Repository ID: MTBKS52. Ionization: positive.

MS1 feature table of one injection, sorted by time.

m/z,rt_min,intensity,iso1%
110.020,8.09,3.7e1,-
115.968,8.09,2.6e1,-
112.955,8.11,1.3e1,-
149.031,8.13,2.9e1,-
112.516,8.14,9.4e0,-
169.987,8.15,2.5e1,-
186.965,8.16,6.5e1,-
124.959,8.16,6.1e0,-
112.957,8.18,1.8e1,-
130.971,8.19,8.9e1,-
208.947,8.19,7.1e0,-
146.980,8.19,5.6e0,-
1138.718,8.19,4.1e0,-
139.998,8.21,2.8e1,-
241.885,8.21,2.4e1,-
149.027,8.21,1.2e1,-
253.903,8.22,4.4e0,-
141.964,8.23,6.8e1,-
127.975,8.23,5.1e0,-
128.953,8.24,7.0e1,-
145.942,8.26,2.3e1,-
110.017,8.27,2.9e1,-
1463.975,8.27,2.3e1,-
228.202,8.28,4.7e1,-
112.018,8.29,6.5e1,-
169.979,8.31,2.2e1,-
145.935,8.31,1.7e1,-
171.147,8.31,1.2e1,-
117.958,8.31,9.4e0,-
100.957,8.31,6.1e0,-
176.979,8.33,1.1e1,-
139.025,8.33,8.9e0,-
111.983,8.35,2.5e1,-
172.005,8.35,1.5e1,-
171.999,8.35,1.8e1,-
154.997,8.36,2.9e1,-
185.985,8.37,4.1e0,-
337.276,8.38,2.2e1,-
156.967,8.38,1.2e1,-
275.883,8.38,7.1e0,-
112.019,8.41,5.4e1,-
100.510,8.41,2.6e1,-
1479.022,8.41,6.1e0,-
1465.937,8.41,5.1e0,-
1464.457,8.43,1.3e1,-
100.015,8.44,6.1e0,-
111.985,8.45,2.3e1,-
147.978,8.45,6.1e0,-
109.528,8.45,4.1e0,-
139.993,8.46,2.4e1,-
114.973,8.46,1.5e1,-
127.967,8.47,6.1e0,-
184.982,8.48,2.1e1,-
100.511,8.49,2.7e1,-
265.116,8.50,3.1e1,-
155.989,8.50,6.1e0,-
155.001,8.51,2.1e1,-
113.057,8.51,5.1e0,-
169.986,8.52,2.4e1,-
241.884,8.52,1.8e1,-
111.983,8.52,3.2e1,-
112.514,8.52,1.2e1,-
102.027,8.53,6.8e0,-
110.017,8.54,3.4e1,-
111.525,8.54,1.7e1,-
172.984,8.54,8.4e0,-
100.010,8.55,6.1e0,-
208.932,8.55,5.1e0,-
153.986,8.56,1.3e1,-
260.885,8.56,9.1e0,-
1139.486,8.57,5.1e0,-
112.017,8.57,6.3e1,-
171.998,8.58,1.3e1,-
101.061,8.58,7.7e0,-
142.986,8.59,8.1e0,-
200.010,8.60,1.0e1,-
114.975,8.60,9.1e0,-
144.986,8.61,1.0e1,-
112.513,8.61,7.4e0,-
110.022,8.63,3.3e1,-
113.969,8.63,8.2e1,-
113.063,8.63,1.2e1,-
418.229,8.63,1.1e1,-
100.510,8.67,2.4e1,-
117.962,8.67,1.5e1,-
130.971,8.68,8.4e1,-
155.007,8.68,2.3e1,-
149.954,8.68,1.1e1,-
174.957,8.68,3.0e0,-
126.954,8.69,5.5e0,-
139.984,8.71,2.5e1,-
128.956,8.73,7.5e1,-
111.523,8.73,1.8e1,-
156.966,8.73,1.2e1,-
131.977,8.73,9.4e0,-
139.021,8.73,7.6e0,-
110.018,8.74,3.5e1,-
111.517,8.74,2.0e1,-
159.972,8.76,1.6e1,-
102.032,8.76,1.3e1,-
176.973,8.77,8.3e0,-
115.969,8.78,3.4e1,-
113.019,8.78,1.5e1,-
114.078,8.78,9.1e0,-
275.895,8.78,6.1e0,-
112.016,8.79,6.5e1,-
145.930,8.79,1.6e1,-
141.965,8.80,7.6e1,-
154.995,8.80,2.9e1,-
1137.321,8.80,8.9e0,-
1469.452,8.81,9.0e0,-
110.513,8.81,5.1e0,-
101.080,8.81,4.1e0,-
140.958,8.85,6.7e0,-
241.888,8.86,2.4e1,-
140.999,8.86,1.8e1,-
149.951,8.86,9.4e0,-
112.019,8.87,7.0e1,-
110.018,8.88,3.4e1,-
131.981,8.90,3.0e0,-
186.963,8.90,5.5e1,-
112.969,8.90,2.1e1,-
113.022,8.90,1.4e1,-
538.179,8.91,4.1e0,-
128.954,8.93,7.4e1,-
111.983,8.93,2.5e1,-
113.967,8.94,8.8e1,-
153.979,8.95,1.4e1,-
111.519,8.96,1.9e1,-
288.296,8.97,3.0e1,-
112.522,8.97,1.2e1,-
114.973,8.97,1.0e1,-
143.968,8.98,1.9e1,-
100.013,9.00,1.5e1,-
101.074,9.01,1.1e1,-
121.068,9.02,7.1e1,-
167.985,9.02,6.2e0,-
790.390,9.04,8.7e1,-
139.992,9.04,3.0e1,-
145.946,9.04,2.2e1,-
267.129,9.05,9.2e1,-
411.161,9.05,1.8e1,-
137.977,9.05,6.9e0,-
410.174,9.06,8.8e1,-
795.337,9.06,6.5e1,-
147.072,9.06,2.0e1,-
122.072,9.06,9.1e0,-
129.965,9.06,4.1e0,-
163.082,9.07,8.1e0,-
171.158,9.07,5.1e0,-
466.235,9.07,8.5e1,-
486.113,9.07,4.7e1,-
106.076,9.07,1.8e1,-
426.127,9.07,1.5e1,-
589.042,9.07,7.1e0,-
202.968,9.08,6.1e0,-
167.994,9.09,4.1e0,-
121.069,9.10,7.8e1,-
491.111,9.10,1.1e1,-
176.976,9.10,6.1e0,-
131.977,9.11,8.1e0,-
112.016,9.12,6.8e1,-
321.050,9.12,1.1e1,-
115.963,9.12,2.1e1,-
153.987,9.13,1.0e1,-
126.970,9.13,9.1e0,-
141.966,9.14,7.0e1,-
281.103,9.15,3.2e1,-
487.102,9.15,2.3e1,-
114.967,9.15,1.2e1,-
186.969,9.16,5.8e1,-
100.509,9.17,2.5e1,-
410.786,9.17,5.1e0,-
172.986,9.17,1.3e1,-
112.520,9.17,9.6e0,-
128.954,9.18,8.3e1,-
139.996,9.18,3.5e1,-
159.966,9.18,2.1e1,-
337.273,9.18,2.0e1,-
467.268,9.19,4.3e1,-
419.237,9.20,9.0e1,-
410.176,9.20,8.0e1,-
101.064,9.20,8.4e0,-
404.212,9.21,1.0e2,-
121.064,9.21,6.1e1,-
143.961,9.21,2.0e1,-
124.959,9.21,8.1e0,-
427.131,9.22,1.0e1,-
149.958,9.23,9.1e0,-
102.009,9.24,3.0e0,-
508.264,9.26,5.1e0,-
114.093,9.27,6.2e0,-
100.509,9.28,2.4e1,-
143.969,9.28,2.3e1,-
128.953,9.30,6.1e1,-
431.254,9.30,4.5e0,-
111.523,9.31,1.9e1,-
145.960,9.31,1.2e1,-
172.995,9.31,7.1e0,-
131.968,9.32,3.6e0,-
130.968,9.34,6.9e1,-
115.964,9.34,2.9e1,-
110.020,9.34,3.7e1,-
100.506,9.34,2.5e1,-
1705.160,9.34,8.1e0,-
186.959,9.35,5.4e1,-
139.990,9.37,2.7e1,-
109.987,9.37,4.1e0,-
113.968,9.38,8.0e1,-
186.966,9.38,6.3e1,-
112.523,9.38,1.6e1,-
327.028,9.39,7.1e0,-
102.095,9.39,6.1e0,-
115.968,9.40,3.4e1,-
1464.488,9.40,1.0e1,-
100.008,9.40,7.1e0,-
139.031,9.40,7.1e0,-
213.887,9.40,5.1e0,-
112.959,9.41,1.6e1,-
147.972,9.41,8.1e0,-
128.953,9.43,6.8e1,-
169.984,9.43,2.0e1,-
144.986,9.43,8.0e0,-
449.259,9.45,3.6e1,-
339.268,9.45,6.2e0,-
117.941,9.46,1.1e1,-
1462.118,9.46,9.3e0,-
109.018,9.47,7.8e0,-
127.990,9.47,3.2e0,-
113.968,9.48,8.5e1,-
142.999,9.50,1.2e1,-
130.970,9.51,6.7e1,-
154.001,9.51,9.1e0,-
144.991,9.51,8.1e0,-
141.968,9.52,7.3e1,-
339.297,9.52,9.1e0,-
139.028,9.52,9.1e0,-
114.075,9.53,1.4e1,-
156.991,9.53,1.2e1,-
185.991,9.54,8.1e0,-
114.962,9.55,8.1e0,-
432.218,9.55,5.1e0,-
113.965,9.56,6.6e1,-
111.982,9.56,2.8e1,-
143.965,9.57,2.4e1,-
100.012,9.57,1.3e1,-
101.061,9.57,5.1e0,-
944.513,9.57,4.1e0,-
182.985,9.58,2.6e1,-
245.884,9.58,8.1e0,-
313.275,9.59,2.6e1,-
124.949,9.60,3.0e0,-
171.999,9.61,1.5e1,-
101.073,9.63,1.2e1,-
128.955,9.64,6.8e1,-
275.203,9.64,2.0e1,-
117.964,9.64,1.4e1,-
172.958,9.64,4.1e0,-
110.021,9.65,3.9e1,-
241.890,9.65,2.4e1,-
139.991,9.66,3.8e1,-
100.510,9.66,3.2e1,-
485.298,9.66,1.9e1,-
100.008,9.66,1.0e1,-
149.038,9.66,6.1e0,-
113.018,9.67,1.5e1,-
142.986,9.67,1.5e1,-
256.925,9.67,5.5e0,-
204.976,9.70,5.1e0,-
111.522,9.71,2.9e1,-
507.250,9.71,1.1e1,-
130.971,9.72,6.2e1,-
112.959,9.72,1.6e1,-
110.523,9.72,7.1e0,-
199.991,9.73,7.1e0,-
147.959,9.74,4.4e0,-
112.966,9.76,1.6e1,-
114.969,9.76,1.3e1,-
182.982,9.77,2.3e1,-
145.941,9.77,1.7e1,-
113.012,9.78,1.7e1,-
186.960,9.78,6.0e1,-
143.960,9.78,2.2e1,-
111.524,9.81,2.4e1,-
156.991,9.81,1.2e1,-
125.972,9.81,8.1e0,-
176.977,9.81,7.1e0,-
186.964,9.82,6.1e1,-
153.017,9.83,4.1e0,-
139.990,9.83,3.3e1,-
241.891,9.86,3.0e1,-
1192.487,9.86,5.1e0,-
139.046,9.86,4.1e0,-
130.971,9.87,6.5e1,-
184.987,9.87,2.9e1,-
101.080,9.87,1.4e1,-
113.967,9.88,7.5e1,-
172.002,9.88,1.9e1,-
159.967,9.88,1.6e1,-
100.511,9.89,3.6e1,-
112.521,9.89,1.6e1,-
141.965,9.89,6.8e1,-
145.938,9.89,1.8e1,-
158.006,9.89,6.2e0,-
166.001,9.89,6.1e0,-
100.001,9.90,7.4e0,-
142.967,9.91,1.6e1,-
258.897,9.92,1.6e1,-
339.309,9.92,1.2e1,-
186.966,9.93,5.6e1,-
209.189,9.93,5.1e0,-
100.509,9.94,2.4e1,-
101.012,9.94,6.1e0,-
129.964,9.94,4.1e0,-
112.018,9.94,8.8e1,-
437.203,9.94,2.5e1,-
102.033,9.94,7.7e0,-
139.993,9.95,4.8e1,-
183.080,9.96,2.5e1,-
415.220,9.97,7.7e1,-
446.259,9.99,5.0e1,-
100.513,9.99,3.1e1,-
143.966,9.99,3.1e1,-
461.280,9.99,1.2e1,-
154.992,10.00,2.3e1,-
129.951,10.00,5.1e0,-
209.195,10.00,5.1e0,-
182.988,10.00,2.8e1,-
223.998,10.00,6.1e0,-
142.979,10.02,1.4e1,-
128.957,10.03,6.7e1,-
1191.767,10.03,1.0e1,-
119.092,10.03,9.1e0,-
494.289,10.03,6.1e0,-
149.973,10.03,5.7e0,-
145.930,10.04,9.7e0,-
1179.954,10.05,6.1e0,-
241.895,10.05,3.2e1,-
1191.477,10.05,6.1e0,-
242.878,10.05,5.1e0,-
107.084,10.06,1.0e1,-
165.989,10.06,9.1e0,-
112.963,10.07,2.5e1,-
154.999,10.08,1.7e1,-
485.294,10.08,6.1e0,-
111.527,10.10,2.2e1,-
110.519,10.10,1.2e1,-
112.520,10.11,1.4e1,-
112.018,10.11,6.7e1,-
112.959,10.11,1.5e1,-
113.018,10.12,1.7e1,-
126.966,10.12,1.3e1,-
253.225,10.13,1.3e1,-
121.108,10.14,1.3e1,-
119.089,10.15,1.7e1,-
135.122,10.16,5.0e1,-
100.509,10.16,4.0e1,-
137.966,10.16,7.1e0,-
346.300,10.17,1.1e2,-
1034.561,10.17,7.1e0,-
261.231,10.18,7.8e1,-
113.022,10.18,1.1e1,-
126.974,10.18,8.1e0,-
141.962,10.19,7.5e1,-
335.257,10.19,5.5e1,-
110.020,10.19,5.4e1,-
139.996,10.20,3.6e1,-
143.963,10.20,3.1e1,-
142.985,10.20,1.1e1,-
112.016,10.21,7.1e1,-
1033.534,10.21,1.8e1,-
731.299,10.21,1.1e2,-
335.268,10.21,6.2e1,-
128.952,10.21,4.5e1,-
182.980,10.21,2.4e1,-
416.230,10.21,1.5e1,-
114.079,10.21,1.0e1,-
575.255,10.21,1.0e1,-
397.260,10.21,6.1e0,-
338.255,10.22,3.7e1,-
101.069,10.22,1.1e1,-
199.987,10.22,8.9e0,-
677.390,10.23,4.8e1,-
696.409,10.23,3.3e1,-
241.892,10.23,2.8e1,-
661.379,10.23,1.7e1,-
354.280,10.24,9.5e1,-
112.963,10.24,1.7e1,-
145.942,10.24,1.3e1,-
172.983,10.24,9.1e0,-
355.270,10.25,1.7e1,-
367.153,10.26,9.2e1,-
660.378,10.26,5.9e1,-
705.342,10.26,3.5e1,-
397.238,10.26,8.4e0,-
130.971,10.27,4.7e1,-
425.281,10.27,2.2e1,-
678.417,10.27,1.3e1,-
149.963,10.27,1.0e1,-
143.970,10.28,2.1e1,-
